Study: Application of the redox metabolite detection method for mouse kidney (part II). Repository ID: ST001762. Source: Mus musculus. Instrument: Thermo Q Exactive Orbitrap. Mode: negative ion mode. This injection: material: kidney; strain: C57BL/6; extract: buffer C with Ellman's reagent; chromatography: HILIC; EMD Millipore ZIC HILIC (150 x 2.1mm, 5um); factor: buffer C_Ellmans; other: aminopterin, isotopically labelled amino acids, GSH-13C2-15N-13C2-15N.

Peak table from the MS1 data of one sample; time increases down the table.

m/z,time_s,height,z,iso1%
143.108,1003,9.6e5,-,-
133.087,1005,1.2e5,-,-
244.875,1005,8.6e4,-,-
303.974,1005,8.6e4,1,16
395.969,1006,3.9e5,-,-
314.886,1008,2.6e5,-,-
138.942,1008,8.2e4,-,-
90.971,1009,4.8e5,-,-
306.985,1009,1.0e5,-,-
99.926,1011,7.7e4,-,-
396.960,1012,2.1e5,-,-
100.986,1014,7.4e5,-,-
117.929,1015,8.6e5,-,-
332.897,1015,8.8e4,-,-
158.944,1015,8.1e4,-,-
336.868,1017,9.1e4,-,-
91.022,1021,7.6e5,-,-
154.960,1023,1.6e5,-,-
117.929,1026,8.3e5,-,-
94.993,1032,6.1e5,-,-
143.108,1033,9.6e5,-,-
100.986,1033,8.4e5,-,-
120.972,1033,2.3e5,-,-
90.971,1035,5.3e5,-,-
96.977,1035,1.5e5,-,-
376.861,1035,1.3e5,-,-
220.936,1036,7.8e4,-,-
365.993,1039,7.8e4,1,25
329.925,1042,9.7e4,-,-
94.993,1045,7.0e5,-,-
84.009,1045,6.3e5,1,4
143.108,1047,9.5e5,-,-
406.903,1047,2.6e5,-,-
250.948,1048,5.3e5,-,-
172.970,1048,3.7e5,-,-
354.879,1048,1.9e5,-,-
328.925,1050,5.5e5,-,-
254.919,1056,3.2e5,-,-
117.929,1057,7.1e5,-,-
84.009,1059,7.2e5,-,-
156.908,1059,1.9e5,-,-
91.022,1060,7.5e5,-,-
121.029,1065,5.3e5,-,-
96.977,1068,1.1e5,-,-
89.024,1071,3.9e5,-,-
90.971,1071,3.7e5,-,-
169.087,1072,8.3e4,-,-
143.108,1074,9.3e5,-,-
110.025,1074,8.7e4,-,-
117.929,1075,7.2e5,-,-
121.029,1075,5.7e5,-,-
91.022,1080,7.9e5,-,-
100.986,1083,6.7e5,-,-
85.030,1083,1.1e5,-,-
94.993,1084,7.4e5,-,-
90.971,1086,4.2e5,-,-
154.947,1086,9.3e4,-,-
117.929,1087,6.8e5,-,-
84.009,1087,6.6e5,1,6
96.977,1087,1.3e5,-,-
143.108,1090,1.0e6,-,-
91.022,1092,8.4e5,-,-
89.024,1092,3.6e5,-,-
73.029,1093,2.8e5,-,-
117.929,1096,6.0e5,-,-
90.971,1096,3.9e5,-,-
118.927,1096,1.6e5,-,-
96.977,1098,1.2e5,-,-
94.993,1099,7.1e5,-,-
91.022,1101,8.1e5,-,-
89.024,1102,3.7e5,-,-
91.022,1116,7.4e5,-,-
89.024,1120,4.0e5,-,-
122.968,1125,5.1e5,-,-
117.929,1125,4.6e5,-,-
151.040,1125,2.5e5,-,-
140.978,1126,2.9e5,-,-
294.912,1128,1.1e5,-,-
91.022,1129,7.7e5,-,-
100.986,1131,9.0e5,-,-
91.022,1134,7.9e5,-,-
94.993,1135,8.0e5,-,-
143.108,1140,9.2e5,-,-
84.009,1141,7.1e5,-,-
194.952,1141,1.8e5,-,-
140.978,1146,4.3e5,-,-
234.945,1146,9.9e4,-,-
328.879,1147,1.6e5,-,-
146.966,1147,8.6e4,-,-
94.993,1149,7.7e5,-,-
84.009,1149,7.4e5,-,-
144.975,1149,3.5e5,-,-
388.864,1149,7.9e4,2,34
434.843,1150,9.8e4,1,21
311.891,1152,1.1e5,-,-
140.978,1153,8.9e5,-,-
91.022,1155,7.3e5,-,-
364.873,1155,1.3e5,-,-
417.856,1155,8.3e4,-,-
89.024,1156,4.5e5,-,-
